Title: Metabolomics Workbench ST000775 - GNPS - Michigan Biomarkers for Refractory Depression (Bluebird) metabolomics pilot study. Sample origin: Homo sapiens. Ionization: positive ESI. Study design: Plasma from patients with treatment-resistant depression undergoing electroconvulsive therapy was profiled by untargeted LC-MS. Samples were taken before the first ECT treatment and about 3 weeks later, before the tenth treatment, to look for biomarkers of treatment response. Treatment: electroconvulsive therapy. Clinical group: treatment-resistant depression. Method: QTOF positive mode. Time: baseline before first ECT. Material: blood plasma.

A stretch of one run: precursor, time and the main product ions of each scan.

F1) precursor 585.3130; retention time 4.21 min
116.9669:1074,195.0359:9999,585.3088:1678

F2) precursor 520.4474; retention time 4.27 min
59.0633:4714,89.0657:1100,116.9646:360,133.0917:768,177.1163:1329,184.0699:1130,195.0342:2402,265.1691:813,399.9832:333,485.3510:367,502.3656:2488,503.3155:5851,520.4402:9999

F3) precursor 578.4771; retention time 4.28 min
100.1112:944,153.0504:906,175.1506:606,179.1053:441,195.0418:460,279.1992:643,279.2332:1407,307.2396:802,321.2452:591,419.3557:1237,419.3903:1012,445.3896:464,461.3589:2281,479.3721:5673,479.3904:862,525.4661:1133,543.4691:3115,543.4980:854,560.3275:520,561.4872:9999,561.5231:564,578.4689:8388

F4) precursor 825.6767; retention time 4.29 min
117.0928:360,175.1336:671,233.1738:569,291.2168:379,541.3903:9999,808.6492:3264,825.6769:6171

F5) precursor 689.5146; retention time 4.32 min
184.0738:4465,585.4838:417,629.3575:378,671.5042:279,689.5215:9999

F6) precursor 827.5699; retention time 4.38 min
100.1125:289,184.0716:537,185.0783:146,542.3807:307,542.4169:174,543.3935:505,601.4697:98,633.1706:157,633.1805:88,633.2001:125,633.4114:100,664.3557:205,664.3757:128,730.5623:222,767.3799:248,767.4619:1034,809.5959:142,810.5157:85,810.6279:198,810.6533:206,810.6801:113,827.5814:9999

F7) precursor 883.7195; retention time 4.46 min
117.0911:392,175.1325:764,233.1737:601,291.2152:347,349.2563:380,599.4349:9999,866.6915:3144,883.7177:7992

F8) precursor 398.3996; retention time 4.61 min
59.0628:4387,60.0663:1919,83.0864:1186,100.1127:447,119.0771:325,149.1318:409,164.1467:381,177.1620:495,184.1682:303,267.2866:365,303.2999:389,303.3132:1222,321.3038:867,321.3357:734,338.3428:9999,338.9642:411,339.3472:4992,381.2418:1162

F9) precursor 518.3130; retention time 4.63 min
100.1118:975,180.9726:875,360.3229:9237,398.2809:519,458.2673:1113,458.3027:1113,474.2430:850,518.3069:9999

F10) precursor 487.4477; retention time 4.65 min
59.0625:3889,339.0421:1763,349.2450:671,349.2602:224,426.9966:742,427.0117:371,427.0273:494,445.3751:1010,487.4455:9999

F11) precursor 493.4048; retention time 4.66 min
59.0626:3322,159.0837:1056,195.0495:585,217.0216:1234,239.0013:5200,307.1075:367,308.1122:2206,363.1729:1795,364.1796:3510,420.2376:3647,432.9931:436,433.1605:436,476.2871:2285,493.3993:9999

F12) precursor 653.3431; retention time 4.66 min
189.0313:206,241.0539:78,353.1880:938,383.1916:391,391.1052:1234,447.1454:739,447.1691:1697,447.1863:513,653.3384:9999

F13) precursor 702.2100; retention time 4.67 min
207.0343:405,223.0624:1328,225.0433:319,266.9978:1289,281.0517:2270,285.0215:242,297.0813:836,341.0218:3242,355.0695:6596,359.0205:256,371.1031:7250,429.0902:4350,445.1172:4848,519.1501:523,667.1772:1409,702.2117:9999

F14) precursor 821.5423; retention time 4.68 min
184.0719:175,219.1719:914,350.1695:2732,512.2818:152,568.3176:843,568.3428:903,568.3623:281,627.2693:127,627.2986:837,627.3228:633,655.3542:216,730.4138:319,759.4020:186,761.4257:465,762.4990:140,786.4484:157,786.5008:3952,786.5333:1684,804.4943:287,804.5214:430,821.5347:9999

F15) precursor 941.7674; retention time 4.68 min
175.1329:699,233.1764:539,291.2216:357,349.2536:503,657.4753:9999,924.7220:1955,924.7569:1133,941.7570:8759

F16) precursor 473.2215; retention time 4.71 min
147.0205:1317,147.1171:422,165.0304:503,210.9918:356,229.0017:544,305.0332:647,361.0960:1402,417.1584:9999,473.2213:4013

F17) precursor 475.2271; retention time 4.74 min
147.0197:674,148.0246:485,165.0321:303,279.1125:370,305.0339:322,307.0404:450,335.1749:315,361.0987:407,362.0959:361,363.0995:780,417.1545:1129,418.1649:3025,419.1640:9999,475.2269:5371

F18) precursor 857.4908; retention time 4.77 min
116.9681:321,195.0356:2131,237.0823:9999,797.4249:1244,857.4799:1124

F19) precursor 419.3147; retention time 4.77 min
57.0737:1263,71.0879:3601,85.1033:1537,85.1178:267,127.1497:1221,147.1145:263,149.0238:7846,167.0377:593,196.0619:270,275.1631:2929,281.1178:567,293.1712:1199,384.2835:284,384.3084:568,419.3204:9999

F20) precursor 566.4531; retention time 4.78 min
104.1082:432,223.0523:795,224.0546:534,272.2091:281,279.1121:313,280.1179:542,335.1818:173,336.1825:420,397.0690:225,398.0557:355,453.1250:435,454.1230:1084,509.1842:791,510.1863:5395,566.4498:9999

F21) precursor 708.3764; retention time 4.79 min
88.0774:1119,433.1498:51,509.1917:208,565.2421:197,621.3074:1608,708.3779:9999

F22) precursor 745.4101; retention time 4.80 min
59.0635:463,123.0973:401,125.0719:899,125.1058:9999,184.0747:6054,622.2904:602,643.3029:1834,645.3448:919,660.2812:620,685.5054:1263,727.5546:976

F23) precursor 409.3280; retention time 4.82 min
71.0870:428,85.1021:1138,86.0935:538,149.0175:974,149.0620:531,150.0311:889,151.0688:803,151.0799:981,163.0726:926,165.0928:2702,167.0289:375,177.0897:2027,181.0905:1366,201.1317:411,205.1173:623,219.1372:1717,251.1831:690,265.1807:2008,307.2339:763,391.3335:1434,392.2931:1437,409.3268:9999

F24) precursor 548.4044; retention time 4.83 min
147.1273:102,376.3965:2776,394.3955:1410,474.3585:365,530.3834:785,530.4089:565,548.4055:9999

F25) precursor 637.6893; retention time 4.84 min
223.0517:609,271.2060:497,279.1158:677,335.1777:855,453.1224:1153,509.1844:3706,565.2470:2734,621.3090:9999

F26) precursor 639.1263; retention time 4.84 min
223.0524:748,224.0562:405,271.2062:562,272.2096:644,279.1156:863,280.1187:649,335.1780:966,336.1813:1072,453.1232:1044,454.1269:1295,509.1847:2558,510.1875:3298,565.2472:1432,566.2494:3977,620.3212:344,621.3090:1921,622.3103:9999,623.7323:316,623.9470:707

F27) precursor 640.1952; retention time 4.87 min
336.1799:398,454.1263:489,455.1288:545,510.1882:1439,511.1912:2380,566.2495:734,567.2533:2236,622.3127:1091,623.3143:9999

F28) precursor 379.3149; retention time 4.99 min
57.0717:354,149.0215:2590,196.9384:263,201.0495:532,214.9522:3513,217.0119:1429,217.0226:276,232.0860:571,237.0879:577,256.9616:976,257.0044:676,257.9652:452,258.9436:302,258.9525:1282,258.9724:603,275.0132:1399,279.0925:1017,280.0914:1625,280.1084:627,293.1815:482,318.9996:1005,379.3163:9999

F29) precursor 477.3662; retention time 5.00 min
59.0634:9999,223.0681:1048,335.1745:1010,417.1617:1916,417.1735:615,417.1878:410,460.2825:415,477.3623:7045

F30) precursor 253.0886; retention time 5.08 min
59.0633:3757,88.9384:301,114.9533:301,116.9685:8046,134.9796:618,152.9895:334,195.0365:9999,253.0889:1013

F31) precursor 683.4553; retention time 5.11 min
59.0620:1820,59.0731:1147,60.0632:174,116.9681:363,195.0426:521,195.0594:1094,294.9908:769,295.1265:385,384.2404:658,384.2604:439,489.3947:1238,489.4233:2476,510.1925:1011,545.2858:784,622.3158:1396,623.3201:5123,623.4464:559,624.4617:559,666.4469:578,666.5016:1445,683.4546:9999

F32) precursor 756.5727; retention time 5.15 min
116.9625:411,149.1310:464,163.1430:505,184.0677:923,184.0792:1364,215.1784:418,259.2468:535,285.2531:401,327.3090:430,514.4485:646,515.4641:431,545.5121:3754,638.4636:1080,639.4300:681,639.4498:2782,696.3370:501,697.5061:878,697.5374:1569,698.5311:9999,698.5657:377,738.4919:387,738.5724:387

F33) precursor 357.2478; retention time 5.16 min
59.0643:163,86.0970:556,118.9191:769,121.1006:310,162.9483:4084,163.1377:360,180.9587:475,195.0394:394,222.0247:841,236.2369:1138,236.9753:217,237.0079:217,256.9732:339,264.2600:688,264.2727:745,340.3562:1032,348.2430:3235,357.2493:9999

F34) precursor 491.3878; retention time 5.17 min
59.0626:7485,195.0360:1095,378.2314:1526,431.0142:1221,433.2615:3266,491.3926:9999

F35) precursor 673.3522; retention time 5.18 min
59.0606:2385,184.0683:9999,195.0374:7042,302.1889:4045,513.4082:1758,513.4386:5275

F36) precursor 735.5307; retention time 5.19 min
184.0726:2459,185.0749:934,186.0824:319,514.4544:1166,514.4853:325,617.1818:674,638.4546:1088,676.5424:1149,676.5753:372,677.5463:9999,697.5275:1119,705.5003:455

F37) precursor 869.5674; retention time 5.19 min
184.0736:2335,675.5426:9999,869.5688:2005

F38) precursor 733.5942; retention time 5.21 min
184.0734:3325,675.5428:9999,733.5905:1803

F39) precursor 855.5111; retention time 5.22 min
184.0733:2288,244.9521:405,304.0242:1288,576.5121:315,692.3967:1728,697.5016:618,697.5308:1094,698.5477:304,712.4821:460,736.3965:334,736.4544:356,773.5078:365,795.4872:9999,797.5195:301,797.5538:916,838.5385:345,838.5885:523

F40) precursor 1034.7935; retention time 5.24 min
514.4628:332,638.4330:452,638.4548:821,638.4927:493,697.5275:9999,1003.6943:926,1034.7909:1933

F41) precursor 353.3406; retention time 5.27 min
59.0617:447,69.0712:1015,116.9684:482,146.8722:1981,148.8879:3137,190.9367:384,195.0374:704,232.9820:9999,250.9925:1566,285.2816:469,293.0041:6879,311.0123:1196,353.3418:1943

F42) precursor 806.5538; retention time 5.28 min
184.0729:1941,222.0874:151,537.3380:170,550.3555:222,606.4145:183,621.4282:235,650.4376:363,660.4767:70,661.4677:1929,662.4761:73,665.4678:121,689.4614:128,690.4701:167,693.4496:84,706.4643:92,724.5423:419,748.5370:97,760.5425:108,806.5502:9999

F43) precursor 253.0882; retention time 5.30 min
59.0631:4309,116.9682:7245,134.9789:638,195.0363:9999,253.0888:1139

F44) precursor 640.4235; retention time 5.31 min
116.9672:462,165.0902:1639,195.0362:6576,371.0393:428,429.3707:2320,510.1798:579,510.2061:463,511.1662:386,511.1866:1450,567.2560:871,605.4882:336,623.3175:9999,623.4030:511,640.4273:2859

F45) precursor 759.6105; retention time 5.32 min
184.0737:3161,701.5562:9999,759.6058:1538

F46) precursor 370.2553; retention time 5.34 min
55.0572:140,67.0583:132,86.0960:374,93.0677:156,118.9158:138,118.9275:229,136.9308:227,162.9469:2761,180.9528:413,222.0243:289,239.1457:274,240.0250:150,252.1488:205,262.2544:1837,264.2661:157,294.2078:277,340.7210:179,353.2328:243,353.3373:455,355.2675:243,361.2552:1885,370.2573:9999

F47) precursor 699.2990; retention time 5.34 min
184.0731:9999,638.4470:2098,639.1584:3499,675.5350:1619,675.5519:2698,697.5388:1097

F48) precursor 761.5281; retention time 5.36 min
184.0726:2822,185.0765:635,702.5593:1557,703.5622:9999,723.5316:380,761.5278:536

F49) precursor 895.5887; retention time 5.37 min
184.0737:1927,701.5558:9999,895.5813:2040

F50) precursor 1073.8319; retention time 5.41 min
540.4680:618,582.2443:419,583.2475:607,584.2509:398,664.4679:2178,723.5399:9999,724.5416:760,1013.6263:415

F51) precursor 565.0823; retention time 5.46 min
116.9668:403,195.0374:2815,268.9483:446,310.9974:514,329.0077:1204,353.0441:337,371.0545:9999,565.0823:939

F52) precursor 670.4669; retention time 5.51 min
119.0854:1958,267.2689:338,413.3177:1654,515.3655:636,515.3909:590,519.3725:638,533.3503:323,533.3802:2141,653.4360:9999,670.4703:6908

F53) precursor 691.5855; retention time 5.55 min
184.0741:9999,185.0770:3466,186.0780:1510,673.5507:492

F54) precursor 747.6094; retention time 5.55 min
184.0740:3210,689.5570:9999,747.6009:2185

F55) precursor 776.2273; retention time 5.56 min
147.0654:201,184.0731:971,185.0756:229,207.0349:245,223.0620:650,266.9983:620,281.0509:1602,297.0845:600,341.0168:1637,355.0692:4268,371.0995:4112,415.0390:350,429.0878:2104,445.1167:1983,503.1049:1318,519.1378:567,593.4348:309,593.4556:669,717.4224:227,717.4554:668,741.1940:1326,776.2280:9999

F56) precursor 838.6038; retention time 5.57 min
184.0732:1157,780.5514:9999,838.6038:1518

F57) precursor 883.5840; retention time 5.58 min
184.0734:2108,689.5582:9999,883.5851:2191

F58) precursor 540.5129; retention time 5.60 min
59.0661:3854,59.0772:771,89.0639:3157,133.0843:3087,133.0896:2315,177.1169:1780,195.0391:3737,327.1983:8381,327.2253:2722,505.4632:2255,523.4365:2295,540.5118:9999

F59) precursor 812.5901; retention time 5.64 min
184.0735:1346,754.5374:9999,812.5864:3281

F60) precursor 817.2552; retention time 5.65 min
59.0635:884,179.1081:417,184.0751:541,195.0369:298,219.1726:951,318.1726:166,429.3697:146,460.2117:121,470.2127:143,470.2521:195,632.3264:190,688.3889:282,693.4128:118,698.4801:149,730.5359:1963,753.5377:159,754.5381:212,758.4348:124,759.5555:602,759.5957:279,800.5161:595,817.2631:9999
